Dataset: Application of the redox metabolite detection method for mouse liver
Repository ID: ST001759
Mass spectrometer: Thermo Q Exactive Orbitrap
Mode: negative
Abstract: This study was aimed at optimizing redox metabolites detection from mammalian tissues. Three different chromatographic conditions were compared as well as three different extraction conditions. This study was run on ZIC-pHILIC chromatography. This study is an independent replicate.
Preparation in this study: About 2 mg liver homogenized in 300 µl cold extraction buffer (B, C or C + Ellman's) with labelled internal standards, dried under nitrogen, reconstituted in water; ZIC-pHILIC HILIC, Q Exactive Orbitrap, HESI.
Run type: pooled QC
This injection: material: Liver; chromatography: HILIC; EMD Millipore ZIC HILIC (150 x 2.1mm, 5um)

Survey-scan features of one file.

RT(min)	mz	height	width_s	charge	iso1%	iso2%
9.11	269.212	2.7e4	6	-	-	-
9.11	571.045	2.4e4	9	-	-	-
9.11	298.047	2.2e4	3	-	-	-
9.11	466.988	2.2e4	3	-	-	-
9.11	473.185	2.1e4	6	-	-	-
9.11	263.957	1.9e4	4	-	-	-
9.13	411.984	4.6e4	6	-	-	-
9.13	299.032	3.6e4	14	-	-	-
9.14	406.009	1.3e5	9	1	17	-
9.14	499.051	9.5e4	10	-	-	-
9.14	418.001	9.5e4	18	-	-	-
9.14	273.000	8.1e4	14	-	-	-
9.14	182.009	7.6e4	27	-	-	-
9.14	229.976	6.5e4	18	-	-	-
9.14	128.997	4.1e4	123	-	-	-
9.14	618.070	4.0e4	12	-	-	-
9.14	624.069	3.3e4	6	-	-	-
9.14	494.055	3.3e4	4	-	-	-
9.14	107.934	3.0e4	45	-	-	-
9.14	223.077	2.7e4	12	-	-	-
9.14	125.900	2.6e4	10	-	-	-
9.14	374.054	2.4e4	3	-	-	-
9.14	337.995	2.4e4	9	-	-	-
9.14	319.048	2.4e4	4	-	-	-
9.14	501.047	2.2e4	3	-	-	-
9.14	436.024	2.2e4	7	-	-	-
9.14	667.034	1.9e4	16	-	-	-
9.14	646.050	1.9e4	10	-	-	-
9.14	297.280	1.8e4	6	-	-	-
9.16	286.978	3.9e4	12	-	-	-
9.16	79.957	1.1e5	16	-	-	-
9.16	521.033	8.7e4	12	1	9	23
9.16	96.977	8.6e4	12	-	-	-
9.16	469.018	8.0e4	22	-	-	-
9.16	302.035	7.4e4	16	-	-	-
9.16	543.015	4.6e4	14	-	-	-
9.16	251.018	3.4e4	5	-	-	-
9.16	197.976	3.4e4	14	-	-	-
9.16	564.998	3.0e4	15	-	-	-
9.16	283.030	3.0e4	4	-	-	-
9.16	262.153	2.8e4	18	-	-	-
9.16	498.040	2.5e4	5	-	-	-
9.16	625.068	2.4e4	10	-	-	-
9.16	610.000	2.3e4	9	-	-	-
9.16	616.017	2.1e4	9	-	-	-
9.16	369.057	2.0e4	6	-	-	-
9.16	225.150	1.8e4	4	-	-	-
9.16	253.057	1.8e4	4	-	-	-
9.18	306.985	8.1e4	4	-	-	-
9.18	257.981	4.7e4	3	-	-	-
9.18	364.991	2.4e4	4	-	-	-
9.18	419.997	1.7e4	6	-	-	-
9.19	164.000	1.1e5	22	-	-	-
9.19	603.084	3.3e4	24	-	-	-
9.19	96.985	2.9e4	6	-	-	-
9.19	558.982	2.3e4	12	-	-	-
9.19	364.089	2.2e4	11	-	-	-
9.19	304.070	2.1e4	7	-	-	-
9.21	125.024	3.5e4	15	-	-	-
9.21	241.145	3.4e4	20	-	-	-
9.21	165.997	3.2e4	29	-	-	-
9.21	199.134	2.3e4	6	-	-	-
9.21	291.160	1.8e4	3	-	-	-
9.24	316.035	5.9e4	21	-	-	-
9.24	137.024	4.5e4	91	-	-	-
9.24	174.964	3.7e4	5	-	-	-
9.24	175.001	3.5e4	6	-	-	-
9.24	838.140	3.3e4	9	-	-	-
9.24	267.072	2.7e4	14	-	-	-
9.24	116.072	2.4e4	24	-	-	-
9.24	93.018	2.1e4	26	-	-	-
9.24	270.252	2.1e4	5	-	-	-
9.24	251.165	2.0e4	17	-	-	-
9.24	183.139	1.9e4	11	-	-	-
9.24	331.051	1.6e4	6	-	-	-
9.26	787.122	7.0e4	11	-	-	-
9.26	478.069	6.6e4	30	-	-	-
9.26	173.082	3.8e4	47	-	-	-
9.26	154.015	3.1e4	29	-	-	-
9.26	310.997	2.5e4	8	-	-	-
9.26	149.010	2.2e4	11	-	-	-
9.26	73.569	2.2e4	8	-	-	-
9.26	439.056	1.7e4	6	-	-	-
9.26	466.988	1.6e4	6	-	-	-
9.29	356.976	4.1e4	12	-	-	-
9.29	109.041	3.3e4	15	-	-	-
9.29	314.041	3.1e4	8	-	-	-
9.29	809.103	3.0e4	8	-	-	-
9.29	84.991	2.8e4	12	-	-	-
9.29	162.093	2.8e4	38	-	-	-
9.29	273.008	2.7e4	14	-	-	-
9.29	227.129	2.6e4	13	-	-	-
9.29	221.182	2.6e4	5	-	-	-
9.29	170.046	2.4e4	12	-	-	-
9.29	90.028	2.4e4	6	-	-	-
9.29	308.024	2.4e4	6	-	-	-
9.29	152.989	2.1e4	9	-	-	-
9.29	325.126	2.1e4	8	-	-	-
9.29	192.103	1.8e4	8	-	-	-
9.29	187.109	1.7e4	6	-	-	-
